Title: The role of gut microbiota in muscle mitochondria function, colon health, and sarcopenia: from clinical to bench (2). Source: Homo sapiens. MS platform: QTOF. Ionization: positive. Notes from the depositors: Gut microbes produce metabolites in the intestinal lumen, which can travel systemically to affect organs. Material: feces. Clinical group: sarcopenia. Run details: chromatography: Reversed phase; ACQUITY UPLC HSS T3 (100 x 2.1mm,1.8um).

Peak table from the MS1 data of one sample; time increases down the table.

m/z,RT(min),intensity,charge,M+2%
252.014,0.76,7.7e2,-,-
140.995,0.76,7.5e2,-,-
197.990,0.76,5.8e2,-,-
261.928,0.77,4.0e2,-,-
170.057,0.78,1.6e3,-,-
184.073,0.78,8.3e2,-,-
193.998,0.79,6.1e2,-,-
268.231,0.80,5.7e2,-,-
396.206,0.81,1.0e3,-,-
116.107,0.81,1.0e3,-,-
162.112,0.83,1.5e3,-,-
60.056,0.83,1.2e3,-,-
81.045,0.83,1.1e3,-,-
365.250,0.83,1.0e3,-,-
134.082,0.83,8.5e2,-,-
87.044,0.83,6.8e2,-,-
95.061,0.84,4.5e2,-,-
55.055,0.84,4.4e2,-,-
70.065,0.84,4.2e2,-,-
231.135,0.84,6.3e2,-,-
229.155,0.85,1.2e3,-,-
245.150,0.85,6.0e2,-,-
203.140,0.85,5.3e2,-,-
173.139,0.85,4.6e2,-,-
363.068,0.86,8.7e2,-,-
525.120,0.86,3.9e2,-,-
148.061,0.86,2.6e2,-,-
245.233,0.88,1.8e3,-,-
276.075,0.88,5.9e2,-,-
91.005,0.89,1.6e3,-,-
145.988,0.89,1.4e3,-,-
319.000,0.89,1.2e3,-,-
129.514,0.89,1.1e3,-,-
243.017,0.89,9.0e2,-,-
303.023,0.89,8.6e2,-,-
81.991,0.89,7.8e2,-,-
112.112,0.89,7.6e2,-,-
89.108,0.89,6.7e2,-,-
119.118,0.89,4.9e2,-,-
401.002,0.89,4.6e2,-,-
240.987,0.89,4.6e2,-,-
84.081,0.89,1.6e3,-,-
397.015,0.89,1.5e3,-,-
130.012,0.89,1.4e3,-,-
82.997,0.89,1.2e3,-,-
103.123,0.89,1.0e3,-,-
116.977,0.89,9.5e2,-,-
129.138,0.89,8.5e2,-,-
334.978,0.89,7.6e2,-,-
74.983,0.89,7.3e2,-,-
74.479,0.89,6.9e2,-,-
83.493,0.89,6.3e2,-,-
274.967,0.89,5.3e2,-,-
156.149,0.89,5.2e2,-,-
122.002,0.89,4.7e2,-,-
399.011,0.89,4.1e2,-,-
306.975,0.89,3.5e2,-,-
117.022,0.89,3.1e2,-,-
117.102,0.90,7.5e2,-,-
333.017,0.90,5.7e2,-,-
196.957,0.90,3.9e2,-,-
258.994,0.91,1.5e3,-,-
122.500,0.91,7.4e2,-,-
276.981,0.91,6.8e2,-,-
180.981,0.91,6.5e2,-,-
51.477,0.91,5.1e2,-,-
292.052,0.91,3.5e2,-,-
339.041,0.91,2.9e2,-,-
185.164,0.92,1.7e3,-,-
194.962,0.92,8.2e2,-,-
230.958,0.92,3.0e2,-,-
90.507,0.93,1.2e3,-,-
292.958,0.93,9.8e2,-,-
178.986,0.93,8.3e2,-,-
138.000,0.93,5.0e2,-,-
137.045,0.93,4.7e2,-,-
139.098,0.93,4.0e2,-,-
137.504,0.93,2.9e2,-,-
98.993,0.93,7.7e2,-,-
152.071,0.93,7.4e2,-,-
241.999,0.93,7.2e2,-,-
214.945,0.93,5.5e2,-,-
179.964,0.93,5.3e2,-,-
351.976,0.93,4.8e2,-,-
70.065,0.93,4.0e2,-,-
132.138,0.94,1.6e3,-,-
257.977,0.94,1.4e3,-,-
124.039,0.94,1.2e3,-,-
87.044,0.94,8.9e2,-,-
61.012,0.94,8.1e2,-,-
98.497,0.94,6.1e2,-,-
65.994,0.94,4.9e2,-,-
219.133,0.94,3.6e2,-,-
62.991,0.94,3.6e2,-,-
76.076,0.94,3.3e2,-,-
229.129,0.95,1.1e3,-,-
105.982,0.95,7.7e2,-,-
159.149,0.95,6.2e2,-,-
144.988,0.95,6.0e2,-,-
329.989,0.95,5.7e2,-,-
189.123,0.95,4.7e2,-,-
209.964,0.95,4.6e2,-,-
150.950,0.95,3.2e2,-,-
270.976,0.95,3.1e2,-,-
116.107,0.96,1.3e3,-,-
55.054,0.96,1.2e3,-,-
56.050,0.96,1.2e3,-,-
83.050,0.96,1.0e3,-,-
91.481,0.96,3.1e2,-,-
289.235,0.98,5.6e2,-,-
152.091,0.99,1.7e3,-,-
228.077,0.99,1.1e3,-,-
229.154,1.00,1.2e3,-,-
306.090,1.00,5.5e2,-,-
212.100,1.00,3.4e2,-,-
433.189,1.01,3.3e2,-,-
95.061,1.02,4.1e2,-,-
285.072,1.03,1.7e3,-,-
592.210,1.03,1.7e3,1,-
80.050,1.03,1.6e3,-,-
133.060,1.03,8.8e2,-,-
126.037,1.03,7.2e2,-,-
315.275,1.03,6.8e2,-,-
112.021,1.03,6.3e2,-,-
149.107,1.03,1.3e3,-,-
167.115,1.05,1.3e3,-,-
99.092,1.05,7.1e2,-,-
393.285,1.05,5.6e2,-,-
322.205,1.07,1.6e3,-,-
90.007,1.07,1.1e3,-,-
297.184,1.07,7.3e2,-,-
129.013,1.07,5.7e2,-,-
177.992,1.07,4.5e2,-,-
121.501,1.07,3.6e2,-,-
101.004,1.08,1.6e3,-,-
260.197,1.08,1.4e3,-,-
137.002,1.08,1.0e3,-,-
139.050,1.08,9.0e2,-,-
122.055,1.08,6.0e2,-,-
82.495,1.08,4.9e2,-,-
58.988,1.08,1.1e3,-,-
257.977,1.08,3.8e2,-,-
269.160,1.10,5.5e2,-,-
125.107,1.10,4.4e2,-,-
189.124,1.11,1.8e3,-,-
213.159,1.11,3.6e2,-,-
219.133,1.12,1.6e3,-,-
150.058,1.12,1.4e3,-,-
175.108,1.12,8.0e2,-,-
104.053,1.12,4.4e2,-,-
171.149,1.12,4.3e2,-,-
184.119,1.12,4.1e2,-,-
292.052,1.12,4.0e2,-,-
173.139,1.13,1.7e3,-,-
152.071,1.13,1.2e3,-,-
98.060,1.13,1.1e3,-,-
164.074,1.13,8.4e2,-,-
203.139,1.13,8.1e2,-,-
214.038,1.13,7.7e2,-,-
245.150,1.13,7.4e2,-,-
133.032,1.13,7.1e2,-,-
228.159,1.13,7.0e2,-,-
226.107,1.13,6.8e2,-,-
260.160,1.13,5.4e2,-,-
263.110,1.13,5.0e2,-,-
204.134,1.13,5.0e2,-,-
246.146,1.13,4.8e2,-,-
152.057,1.13,4.8e2,-,-
237.121,1.13,4.4e2,-,-
254.088,1.13,1.1e3,-,-
80.050,1.13,1.0e3,-,-
231.144,1.13,8.2e2,-,-
123.044,1.13,8.0e2,-,-
389.240,1.13,4.9e2,-,-
188.175,1.13,4.4e2,-,-
91.055,1.13,4.2e2,-,-
119.049,1.13,4.1e2,-,-
112.050,1.13,2.9e2,-,-
84.081,1.14,1.6e3,-,-
168.113,1.14,1.3e3,-,-
69.070,1.14,1.0e3,-,-
133.561,1.14,6.8e2,-,-
102.055,1.14,3.9e2,-,-
288.198,1.15,1.7e3,-,-
233.149,1.15,1.5e3,-,-
65.994,1.15,3.0e2,-,-
246.181,1.15,3.0e2,-,-
258.181,1.16,7.3e2,-,-
209.964,1.16,6.6e2,-,-
84.045,1.16,5.6e2,-,-
315.165,1.16,4.7e2,-,-
353.120,1.16,4.6e2,-,-
178.986,1.16,4.1e2,-,-
339.191,1.16,3.8e2,-,-
148.060,1.16,3.3e2,-,-
247.129,1.17,1.5e3,-,-
192.962,1.17,1.4e3,-,-
244.201,1.17,1.2e3,-,-
229.118,1.17,1.0e3,-,-
267.145,1.17,6.1e2,-,-
77.039,1.18,7.0e2,-,-
230.087,1.18,5.5e2,-,-
181.131,1.18,1.0e3,-,-
473.305,1.18,5.9e2,-,-
103.123,1.19,1.6e3,-,-
305.055,1.19,4.9e2,-,-
268.026,1.19,4.2e2,-,-
246.041,1.19,3.3e2,-,-
198.160,1.20,5.0e2,-,-
308.084,1.20,3.9e2,-,-
165.131,1.21,1.6e3,-,-
104.108,1.21,4.6e2,-,-
126.022,1.21,2.9e2,-,-
209.128,1.22,4.9e2,-,-
349.089,1.23,3.3e2,-,-
239.021,1.23,1.0e3,-,-
235.991,1.23,9.9e2,-,-
140.070,1.23,8.0e2,-,-
238.094,1.23,5.7e2,-,-
113.994,1.23,5.0e2,-,-
186.057,1.23,4.7e2,-,-
142.097,1.23,4.4e2,-,-
331.234,1.23,4.3e2,-,-
51.477,1.23,3.6e2,-,-
128.070,1.23,3.0e2,-,-
225.087,1.23,3.0e2,-,-
100.944,1.23,3.0e2,-,-
261.145,1.24,1.3e3,-,-
346.197,1.24,8.6e2,-,-
202.032,1.24,5.0e2,-,-
243.097,1.24,4.8e2,-,-
283.057,1.24,4.6e2,-,-
328.159,1.24,3.9e2,-,-
296.197,1.24,3.9e2,-,-
270.155,1.24,3.6e2,-,-
233.113,1.24,3.1e2,-,-
375.224,1.24,2.7e2,-,-
174.124,1.25,1.3e3,-,-
217.155,1.26,1.4e3,-,-
156.980,1.26,5.7e2,-,-
269.113,1.26,3.9e2,-,-
163.123,1.26,2.8e2,-,-
251.074,1.27,5.1e2,-,-
185.997,1.28,1.4e3,-,-
457.228,1.28,6.0e2,-,-
267.056,1.28,5.8e2,-,-
192.018,1.28,5.1e2,-,-
177.993,1.28,4.3e2,-,-
246.037,1.28,3.4e2,-,-
304.150,1.28,3.1e2,-,-
85.029,1.28,3.0e2,-,-
105.045,1.28,2.7e2,-,-
91.055,1.29,9.8e2,-,-
291.070,1.29,9.4e2,-,-
162.055,1.29,8.2e2,-,-
269.087,1.29,8.1e2,-,-
93.070,1.29,8.0e2,-,-
173.066,1.29,7.4e2,-,-
406.171,1.29,6.9e2,-,-
190.143,1.29,5.2e2,-,-
56.966,1.29,5.0e2,-,-
204.008,1.29,4.9e2,-,-
256.165,1.29,3.9e2,-,-
103.054,1.30,1.7e3,-,-
77.039,1.30,1.5e3,-,-
179.964,1.30,6.5e2,-,-
307.043,1.30,5.7e2,-,-
239.103,1.30,5.4e2,-,-
255.165,1.30,4.1e2,-,-
152.057,1.31,1.5e3,-,-
74.061,1.31,9.6e2,-,-
290.207,1.31,7.4e2,-,-
241.155,1.31,6.6e2,-,-
245.149,1.31,3.7e2,-,-
68.994,1.31,2.4e2,-,-
294.154,1.32,4.4e2,-,-
253.118,1.32,3.8e2,-,-
217.118,1.32,3.7e2,-,-
185.092,1.33,1.4e3,-,-
328.159,1.33,7.4e2,-,-
140.034,1.33,6.6e2,-,-
284.098,1.33,5.8e2,-,-
280.165,1.33,5.6e2,-,-
98.962,1.33,5.0e2,-,-
225.121,1.33,3.0e2,-,-
333.115,1.33,8.9e2,-,-
195.076,1.33,7.7e2,-,-
212.103,1.33,5.9e2,-,-
125.071,1.33,5.4e2,-,-
87.044,1.33,3.7e2,-,-
82.015,1.33,3.2e2,-,-
146.060,1.34,6.9e2,-,-
349.089,1.34,4.4e2,-,-
289.939,1.34,3.0e2,-,-
237.087,1.35,8.8e2,-,-
182.081,1.35,4.7e2,-,-
283.130,1.35,2.9e2,-,-
210.113,1.36,9.5e2,-,-
191.022,1.36,3.0e2,-,-
258.993,1.37,3.0e2,-,-
61.011,1.37,3.0e2,-,-
136.039,1.38,5.1e2,-,-
160.097,1.38,5.0e2,-,-
389.202,1.38,4.7e2,-,-
126.067,1.38,4.2e2,-,-
132.958,1.38,3.0e2,-,-
294.181,1.39,3.1e2,-,-
153.979,1.39,2.6e2,-,-
128.107,1.40,1.5e3,-,-
136.930,1.40,9.5e2,-,-
110.097,1.40,6.8e2,-,-
151.061,1.41,6.0e2,-,-
170.129,1.41,5.0e2,-,-
218.157,1.42,5.2e2,-,-
320.196,1.43,8.1e2,-,-
214.119,1.43,3.7e2,-,-
168.064,1.43,3.1e2,-,-
130.049,1.43,2.7e2,-,-
189.124,1.44,7.9e2,-,-
160.107,1.44,4.5e2,-,-
239.137,1.44,4.3e2,-,-
185.129,1.46,6.8e2,-,-
125.047,1.46,4.2e2,-,-
225.121,1.47,5.5e2,-,-
148.060,1.47,2.8e2,-,-
87.044,1.47,2.2e2,-,-
127.956,1.48,3.1e2,-,-
182.067,1.48,1.6e3,-,-
174.149,1.48,7.8e2,-,-
152.057,1.48,4.0e2,-,-
324.092,1.48,2.7e2,-,-
170.081,1.49,9.4e2,-,-
138.055,1.49,9.4e2,-,-
182.129,1.49,4.7e2,-,-
331.951,1.49,2.9e2,-,-
98.060,1.50,3.1e2,-,-
167.118,1.51,4.0e2,-,-
112.075,1.51,3.4e2,-,-
78.023,1.51,2.7e2,-,-
308.122,1.52,7.3e2,-,-
181.141,1.52,5.2e2,-,-
174.051,1.52,4.2e2,-,-
276.144,1.52,3.9e2,-,-
125.071,1.53,4.4e2,-,-
318.165,1.53,2.8e2,-,-
205.969,1.54,6.3e2,-,-
246.996,1.54,3.9e2,-,-
389.202,1.54,2.6e2,-,-
302.207,1.55,9.5e2,-,-
165.077,1.55,5.8e2,-,-
287.971,1.55,4.8e2,-,-
118.086,1.55,2.3e2,-,-
148.039,1.56,3.5e2,-,-
337.172,1.57,5.5e2,-,-
98.962,1.57,5.0e2,-,-
126.999,1.57,3.1e2,-,-
245.161,1.57,7.4e2,-,-
131.930,1.57,6.7e2,-,-
206.043,1.57,2.5e2,-,-
70.981,1.58,1.0e3,-,-
267.134,1.58,4.7e2,-,-
189.992,1.58,3.2e2,-,-
166.050,1.59,1.1e3,-,-
178.126,1.59,9.2e2,-,-
329.127,1.59,6.2e2,-,-
87.925,1.59,3.2e2,-,-
82.998,1.60,1.3e3,-,-
171.966,1.60,8.6e2,-,-
241.117,1.60,2.4e2,-,-
69.994,1.61,4.8e2,-,-
185.064,1.61,3.4e2,-,-
159.993,1.62,4.1e2,-,-
281.149,1.62,3.5e2,-,-
86.060,1.62,3.4e2,-,-
196.952,1.62,3.4e2,-,-
256.964,1.62,9.3e2,-,-
70.942,1.62,3.4e2,-,-
190.988,1.62,3.3e2,-,-
186.034,1.62,2.3e2,-,-
297.101,1.63,1.6e3,1,-
180.101,1.63,5.1e2,-,-
111.984,1.63,4.4e2,-,-
189.992,1.63,4.3e2,-,-
58.988,1.63,3.2e2,-,-
229.118,1.63,2.8e2,-,-
273.180,1.64,4.7e2,-,-
256.172,1.64,3.9e2,-,-
411.183,1.64,3.3e2,-,-
69.515,1.64,3.1e2,-,-
211.108,1.65,1.2e3,-,-
180.978,1.65,1.1e3,-,-
142.976,1.65,1.0e3,-,-
125.026,1.65,5.1e2,-,-
375.186,1.65,4.0e2,-,-
152.071,1.65,3.8e2,-,-
128.951,1.65,3.7e2,-,-
53.020,1.66,5.9e2,-,-
304.223,1.67,6.7e2,-,-
118.086,1.67,3.3e2,-,-
274.156,1.67,2.8e2,-,-
